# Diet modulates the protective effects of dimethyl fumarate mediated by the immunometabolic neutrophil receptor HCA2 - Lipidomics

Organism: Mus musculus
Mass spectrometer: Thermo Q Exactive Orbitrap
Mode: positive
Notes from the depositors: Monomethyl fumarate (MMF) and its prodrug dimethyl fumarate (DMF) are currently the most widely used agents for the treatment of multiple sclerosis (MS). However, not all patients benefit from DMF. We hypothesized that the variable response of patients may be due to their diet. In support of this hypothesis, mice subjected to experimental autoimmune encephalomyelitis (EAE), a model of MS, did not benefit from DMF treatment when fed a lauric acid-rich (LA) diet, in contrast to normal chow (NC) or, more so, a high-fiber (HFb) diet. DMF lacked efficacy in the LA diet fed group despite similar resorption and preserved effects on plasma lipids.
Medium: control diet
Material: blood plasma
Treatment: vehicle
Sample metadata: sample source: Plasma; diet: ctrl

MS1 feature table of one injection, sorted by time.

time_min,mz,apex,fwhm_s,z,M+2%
7.47,727.575,2.6e6,17,1,-
7.47,742.538,2.1e6,20,1,-
7.47,429.372,8.4e5,20,-,-
7.47,847.594,7.5e5,20,-,-
7.47,819.513,6.4e5,17,-,-
7.47,780.614,5.8e5,12,-,-
7.47,784.570,5.5e5,12,-,-
7.47,768.495,4.4e5,12,-,-
7.47,1533.068,4.2e5,15,-,-
7.47,860.493,3.9e5,15,-,-
7.47,781.482,3.7e5,12,-,-
7.47,803.039,2.7e5,12,-,-
7.52,752.520,1.2e7,17,1,-
7.52,1024.707,1.1e7,20,2,-
7.52,689.149,5.0e6,23,3,-
7.52,623.503,4.0e6,15,1,-
7.52,820.508,1.8e6,15,1,-
7.52,927.498,8.3e5,17,-,-
7.52,749.556,7.5e5,17,1,-
7.52,665.802,6.6e5,17,3,-
7.52,862.058,5.2e5,23,2,-
7.52,1474.842,5.2e5,25,1,-
7.56,989.688,2.0e6,23,2,-
7.56,840.045,3.4e5,47,-,-
7.56,930.963,3.0e5,23,-,-
7.61,721.585,3.5e6,15,1,-
7.61,967.674,2.5e6,18,2,-
7.61,871.071,1.1e6,33,2,-
7.61,743.570,8.2e5,12,-,-
7.61,849.058,8.1e5,24,-,-
7.61,836.495,7.3e5,15,1,-
7.61,982.498,6.8e5,12,1,-
7.61,1510.077,5.5e5,11,-,-
7.61,1016.194,4.2e5,15,-,-
7.61,994.179,3.5e5,14,-,-
7.65,846.522,9.4e6,15,1,10
7.65,711.541,9.1e6,12,1,11
7.65,1534.080,5.5e6,15,1,-
7.65,814.535,4.0e6,12,1,-
7.65,674.473,3.7e6,25,3,-
7.65,794.510,2.4e6,19,1,18
7.65,1249.739,1.2e6,12,-,-
7.65,1602.069,1.2e6,19,1,-
7.65,1227.753,1.1e6,8,-,-
7.65,1156.812,1.1e6,13,-,-
7.65,863.510,8.9e5,33,-,-
7.65,790.573,8.7e5,33,-,-
7.65,835.603,5.5e5,12,-,-
7.65,815.600,4.0e5,15,-,-
7.70,1584.095,1.2e7,16,1,-
7.70,1563.117,1.1e7,25,-,-
7.70,896.537,9.2e6,16,1,18
7.70,856.584,8.5e6,22,1,-
7.70,1634.112,6.8e6,16,1,53
7.70,1512.099,5.2e6,19,1,49
7.70,844.523,3.0e6,16,1,-
7.70,1652.084,1.8e6,13,1,-
7.70,738.505,1.8e6,14,1,-
7.70,1181.316,1.8e6,16,2,-
7.70,788.521,1.5e6,15,1,-
7.70,804.043,1.5e6,13,-,-
7.70,1215.810,1.3e6,13,2,-
7.70,914.508,1.2e6,12,-,-
7.70,964.524,1.2e6,13,-,-
7.70,1584.597,9.6e5,16,-,-
7.70,913.527,9.3e5,14,-,-
7.70,719.460,8.2e5,28,-,-
7.70,597.486,8.1e5,15,-,-
7.70,793.054,7.7e5,10,-,-
7.70,886.508,7.3e5,13,1,-
7.70,1548.097,6.8e5,31,1,-
7.70,1240.321,6.6e5,13,-,-
7.70,1988.358,5.6e5,12,-,-
7.70,1156.307,4.7e5,12,-,-
7.70,952.970,2.6e5,25,-,-
7.77,1612.129,6.2e6,14,1,50
7.77,1206.323,2.7e6,16,2,-
7.77,945.659,2.2e6,22,2,-
7.77,659.797,1.7e6,22,3,-
7.77,1193.315,1.4e6,16,2,-
7.77,645.123,9.1e5,19,3,-
7.77,1596.095,8.1e5,22,1,-
7.77,972.668,5.1e5,15,-,-
7.77,1169.815,4.9e5,37,-,-
7.77,859.592,3.9e5,18,-,-
7.82,1536.094,4.8e6,22,1,-
7.82,1608.095,4.0e6,16,1,78
7.82,1558.079,3.1e6,16,1,-
7.82,840.550,1.9e6,16,1,-
7.82,923.645,1.6e6,22,2,-
7.82,1582.081,1.5e6,22,1,-
7.82,1709.055,1.3e6,9,1,-
7.82,764.558,1.3e6,12,-,-
7.82,971.485,1.1e6,12,-,-
7.88,881.514,1.2e7,12,1,-
7.88,859.531,1.1e7,15,1,14
7.88,903.497,3.9e6,12,1,-
7.88,1639.072,3.2e6,12,1,-
7.88,1718.056,3.0e6,22,1,57
7.88,1740.037,2.8e6,9,-,-
7.88,1662.060,2.1e6,25,-,-
7.88,780.478,2.1e6,19,-,-
7.88,741.552,2.0e6,12,-,-
7.88,1688.077,1.7e6,15,1,-
7.88,1737.088,1.6e6,16,1,-
7.88,1742.046,1.3e6,18,1,-
7.88,802.593,1.3e6,15,-,-
7.88,1764.028,1.0e6,15,-,-
7.88,1674.067,5.9e5,31,-,-
7.88,1244.798,5.0e5,22,-,-
7.93,1562.112,1.2e7,28,-,-
7.93,936.653,1.0e7,25,2,-
7.93,803.603,7.0e6,15,1,-
7.93,1641.090,6.7e6,12,1,48
7.93,1663.071,4.2e6,15,1,78
7.93,1685.053,2.5e6,12,1,92
7.93,1194.323,1.9e6,22,2,-
7.93,718.538,1.8e6,18,-,-
7.93,738.542,1.8e6,11,1,-
7.93,715.575,1.5e6,12,1,-
7.93,901.631,1.2e6,21,2,-
7.93,1598.613,1.1e6,19,-,-
7.93,1686.567,7.5e5,19,2,-
7.93,1697.064,4.2e5,15,1,-
7.93,1579.095,3.2e5,15,-,-
7.97,1538.113,8.7e6,15,1,45
7.97,586.437,5.8e6,9,1,-
7.97,1560.095,5.4e6,25,1,-
7.97,885.548,4.2e6,15,1,23
7.97,1667.106,3.6e6,15,1,56
7.97,820.525,3.1e6,21,1,-
7.97,1586.611,2.3e6,9,-,-
7.97,1182.826,1.8e6,15,2,-
7.97,805.053,1.3e6,15,-,-
7.97,1654.093,1.3e6,25,1,-
7.97,1649.592,1.2e6,11,-,-
7.97,1208.334,1.1e6,15,-,-
7.97,1675.069,1.1e6,18,-,-
7.97,1585.608,1.1e6,12,-,-
7.97,841.618,1.1e6,18,1,-
7.97,1635.584,9.6e5,15,-,-
7.97,825.586,9.3e5,39,-,-
7.97,1625.092,9.3e5,22,-,-
7.97,1766.052,7.8e5,11,-,-
7.97,1650.083,7.4e5,25,-,-
7.97,1208.838,7.0e5,12,-,-
7.97,1768.056,5.6e5,11,-,-
7.97,1746.070,4.1e5,18,-,-
8.02,872.538,8.5e6,21,1,-
8.02,914.641,7.7e6,27,2,-
8.02,907.531,3.5e6,18,1,17
8.02,1617.089,2.5e6,15,1,45
8.02,764.523,2.2e6,15,1,-
8.02,1550.114,1.9e6,12,1,-
8.02,814.571,1.7e6,12,-,-
8.02,1572.097,1.5e6,12,1,-
8.02,929.510,1.4e6,15,1,-
8.02,1711.072,1.4e6,15,1,83
8.02,879.618,9.5e5,21,2,-
8.02,1623.581,8.8e5,11,-,-
8.02,1546.079,8.8e5,9,-,-
8.02,1229.319,6.6e5,12,1,-
8.02,792.042,6.5e5,27,-,-
8.02,760.588,6.2e5,12,-,-
8.02,1008.513,5.3e5,18,-,-
8.07,852.559,9.8e6,12,1,65
8.07,857.515,3.8e6,15,1,-
8.07,790.535,3.7e6,18,1,-
8.07,835.532,3.3e6,15,1,-
8.07,940.524,1.0e6,21,1,-
8.07,844.586,9.4e5,12,-,-
8.07,889.527,8.6e5,25,1,-
8.07,862.506,6.2e5,18,-,-
8.07,1672.066,3.2e5,18,-,-
8.12,892.627,5.8e6,23,2,-
8.12,879.496,1.9e6,12,1,-
8.12,947.481,6.4e5,12,-,-
8.12,761.566,4.1e5,15,-,-
8.12,765.561,3.8e5,13,-,-
8.18,816.550,4.2e6,17,1,-
8.18,882.599,1.8e6,22,1,-
8.18,1476.856,1.5e6,10,1,47
8.18,1648.051,1.1e6,10,1,83
8.18,1626.071,9.8e5,13,1,-
8.18,1493.883,8.0e5,10,1,-
8.18,738.507,7.8e5,12,1,-
8.18,922.553,5.2e5,13,-,-
8.18,858.110,4.9e5,16,-,-
8.18,829.679,3.7e5,12,-,-
8.23,601.519,1.0e7,13,1,11
8.23,839.553,8.5e6,14,1,15
8.23,878.575,3.9e6,13,1,29
8.23,870.616,3.7e6,27,2,-
8.23,844.509,3.2e6,10,-,-
8.23,822.526,2.5e6,13,1,-
8.23,883.531,2.5e6,10,1,-
8.23,826.592,1.8e6,28,-,-
8.23,866.492,1.7e6,10,1,-
8.23,905.513,1.3e6,10,1,-
8.23,607.390,1.3e6,10,-,-
8.23,1605.091,1.0e6,10,1,-
8.23,1601.055,9.1e5,10,1,-
8.23,1498.839,8.9e5,10,1,-
8.23,1622.036,8.3e5,10,1,77
8.23,862.551,7.5e5,10,-,-
8.23,778.207,5.3e5,13,-,-
8.23,934.476,4.8e5,10,-,-
8.23,792.884,4.1e5,16,-,-
8.23,1673.055,3.2e5,10,-,-
8.27,846.522,5.4e6,14,-,-
8.27,816.590,5.0e6,13,1,-
8.27,1192.802,4.1e6,13,1,-
8.27,740.559,3.1e6,21,1,-
8.27,714.542,2.6e6,16,-,-
8.27,859.603,1.7e6,10,-,-
8.27,1513.103,1.4e6,7,-,-
8.27,756.498,1.2e6,16,-,-
8.29,649.517,4.5e6,13,1,-
8.29,740.523,3.0e6,10,-,-
8.35,1983.353,4.8e6,12,1,-
8.35,1586.106,3.4e6,7,-,-
8.35,766.573,3.2e6,19,-,-
8.35,849.101,2.1e6,13,-,-
8.35,1651.083,1.5e6,12,1,-
8.40,1550.111,1.1e7,11,1,57
8.40,1576.128,8.5e6,14,1,54
8.40,1623.117,7.6e6,11,2,-
8.40,2036.887,6.1e6,11,2,-
8.40,1582.614,4.8e6,14,2,-
8.40,2428.683,2.5e6,14,2,-
8.40,818.057,1.9e6,14,-,-
8.40,2020.900,1.8e6,11,-,-
8.44,2419.695,8.2e6,11,1,20
8.44,2015.410,7.9e6,11,2,-
8.44,2439.669,7.8e6,14,2,-
8.44,1986.393,7.5e6,14,1,40
8.44,1985.892,7.5e6,11,1,44
8.44,2417.693,6.2e6,11,1,-
8.44,2388.673,6.2e6,11,2,-
8.44,1963.906,5.3e6,11,1,-
8.44,2337.673,5.2e6,11,-,-
8.44,807.673,4.9e6,14,-,-
8.44,2025.899,4.6e6,11,2,-
8.44,1406.139,4.6e6,11,1,-
8.44,2378.181,4.4e6,11,-,-
8.44,2378.685,4.4e6,11,-,-
8.44,1571.621,3.4e6,11,2,-
8.44,2418.182,3.3e6,14,2,-
8.44,1220.345,3.3e6,14,2,-
8.44,685.559,3.2e6,14,-,-
8.44,790.579,3.0e6,14,-,-
8.44,2431.687,3.0e6,14,-,-
8.44,1573.629,2.8e6,14,-,-
8.44,1612.350,2.5e6,11,-,-
8.44,1974.403,2.3e6,11,2,-
8.44,2392.675,1.9e6,11,-,-
8.44,1574.118,1.8e6,14,-,-
8.44,2020.393,1.7e6,11,-,-
8.44,1639.591,1.6e6,14,-,-
8.44,403.026,1.6e6,11,-,-
8.44,2406.686,1.5e6,14,-,-
8.48,1531.116,9.1e6,17,1,49
8.48,2453.176,3.7e6,11,2,-
8.48,2402.686,3.4e6,11,-,-
8.48,807.695,2.9e6,14,-,-
8.48,2432.193,2.2e6,14,-,-
8.48,2415.673,2.1e6,14,1,-
8.48,1668.107,2.0e6,24,-,-
8.48,848.604,1.7e6,24,-,-
8.48,2001.406,1.3e6,23,-,-
8.52,1535.153,7.0e6,14,1,43
8.52,1647.619,6.7e6,14,1,57
8.52,2050.396,6.7e6,8,2,-
8.52,1636.626,5.9e6,17,2,-
8.52,776.577,5.3e6,14,1,-
8.52,2466.691,3.3e6,11,-,-
8.52,1998.895,2.9e6,23,-,-
8.52,1179.834,2.9e6,14,2,-
8.52,2403.184,2.3e6,11,-,-
8.52,2000.904,2.3e6,20,-,-
8.52,1233.845,2.0e6,23,-,-
8.52,2435.666,1.5e6,14,-,-
8.52,2033.900,1.2e6,17,-,-
8.58,1648.124,4.9e6,14,1,-
8.58,1245.343,4.1e6,9,-,-
8.58,815.551,3.4e6,12,-,-
8.58,1244.341,3.1e6,12,-,-
8.58,1596.128,2.7e6,12,1,-
8.58,1604.085,2.5e6,9,1,-
8.58,1653.086,1.3e6,12,-,-
8.58,1704.103,9.5e5,12,-,-
8.63,1544.207,1.2e7,12,1,45
8.63,805.620,7.2e6,15,-,-
8.63,599.502,7.2e6,12,1,-
8.63,896.534,5.3e6,28,1,-
8.63,1687.145,4.5e6,12,-,-
8.63,1400.825,3.0e6,11,-,-
8.63,1630.102,1.9e6,12,1,-
8.63,1657.121,9.4e5,11,-,-
8.68,625.518,7.4e6,18,1,-
8.68,792.550,3.4e6,26,1,-
8.68,1561.101,2.8e6,11,-,-
8.68,627.534,1.5e6,11,-,-
8.73,1610.112,6.4e6,8,1,-
8.73,1539.115,5.9e6,8,-,-
8.73,613.518,5.2e6,12,-,-
8.73,796.584,5.0e6,15,1,-
8.73,739.599,4.9e6,9,-,-
8.73,841.569,3.6e6,11,-,-
8.73,826.596,1.9e6,15,1,-
8.77,1586.612,8.1e6,22,1,-
8.77,1520.208,7.4e6,13,1,-
8.77,1195.329,5.7e6,13,2,-
8.77,1655.106,3.0e6,9,-,-
8.77,1606.100,2.8e6,22,1,-
8.83,1978.395,1.2e7,13,1,56
8.83,1977.895,1.1e7,13,1,50
8.83,2345.683,1.1e7,14,1,-
8.83,1966.400,1.1e7,10,2,-
8.83,1575.621,1.0e7,16,2,-
8.83,2370.685,9.5e6,14,-,-
8.83,2357.681,9.2e6,10,1,84
8.83,1954.907,8.8e6,10,2,-
8.83,2346.188,8.3e6,10,2,-
8.83,2357.183,8.0e6,10,1,97
8.83,1577.128,5.4e6,16,-,-
8.83,2349.691,3.7e6,16,1,-
8.83,1184.341,3.3e6,13,-,-
8.83,1946.385,2.9e6,22,-,-
8.83,2337.678,2.9e6,14,-,-
8.89,2382.686,7.6e6,14,-,-
8.89,2371.186,5.6e6,14,1,-
8.89,782.430,4.0e6,13,-,-
8.89,2380.683,3.3e6,14,-,-
8.89,575.502,2.9e6,17,-,-
8.89,2339.666,2.4e6,14,-,-
8.94,1572.098,1.1e7,10,1,56
8.94,2372.698,8.2e6,14,-,-
8.94,1990.901,7.2e6,14,-,-
8.94,1599.117,7.2e6,14,-,-
8.94,1602.141,6.7e6,14,1,-
8.94,2384.191,5.0e6,14,-,-
8.94,2374.703,4.4e6,10,-,-
8.94,569.539,3.0e6,13,-,-
8.94,1959.399,1.5e6,14,-,-
9.01,2334.181,8.9e6,22,-,-
9.01,1562.110,8.2e6,16,1,-
9.01,1501.115,8.0e6,26,-,-
9.01,2321.178,7.6e6,26,-,-
9.01,805.620,6.0e6,16,-,-
9.01,1941.898,4.3e6,30,-,-
9.01,1550.108,3.6e6,19,-,-
9.01,2332.679,3.5e6,30,1,-
9.01,2307.678,3.5e6,22,-,-
9.01,1522.080,3.0e6,10,-,-
9.01,1567.594,2.9e6,26,-,-
9.05,2325.711,4.6e6,33,-,-
9.05,1490.110,3.6e6,22,-,-
9.05,2308.176,3.3e6,16,-,-
9.05,2313.677,3.2e6,19,-,-
9.05,2302.179,3.1e6,16,-,-
9.05,2313.191,3.0e6,16,-,-
9.05,2690.976,2.4e6,16,-,-
9.11,1906.402,1.1e7,12,2,-
9.11,1516.971,9.2e6,12,-,-
9.11,705.588,7.1e6,19,1,-
9.11,379.027,6.2e6,16,-,-
9.11,379.278,5.3e6,12,-,-
9.11,1909.426,4.4e6,19,-,-
9.11,260.299,2.6e6,12,-,-
9.11,260.228,2.5e6,12,-,-
9.14,1916.895,1.1e7,13,2,-
9.14,1527.115,9.8e6,19,2,-
9.14,1517.297,7.8e6,12,-,-
9.14,1148.337,4.4e6,16,2,-
9.14,1928.898,3.0e6,16,2,-
9.14,758.376,2.4e6,13,-,-
9.14,769.560,1.8e6,16,-,-
9.20,2322.187,1.1e7,13,2,-
9.20,1159.332,9.6e6,13,2,-
9.20,1568.599,8.4e6,19,-,-
9.20,2308.684,8.3e6,26,2,-
9.20,1540.623,8.1e6,17,1,-
9.20,1555.594,7.4e6,13,-,-
9.20,2301.696,5.5e6,19,1,-
9.20,2312.189,4.7e6,19,-,-
9.20,1542.589,4.6e6,13,-,-
9.20,1947.894,3.5e6,40,1,-
9.20,796.522,3.3e6,26,1,-
9.20,2689.964,3.2e6,16,-,-
9.27,1956.920,1.1e7,11,-,-
9.27,1172.338,1.0e7,15,2,-
9.27,1942.903,9.4e6,15,2,-
9.27,2335.698,9.2e6,15,1,-
9.27,1500.090,9.0e6,11,-,-
9.27,2335.193,7.8e6,15,-,-
9.27,1957.419,6.7e6,14,-,-
9.27,1955.912,5.6e6,11,-,-
9.27,2337.193,5.4e6,11,1,-
9.27,570.546,4.3e6,18,-,-
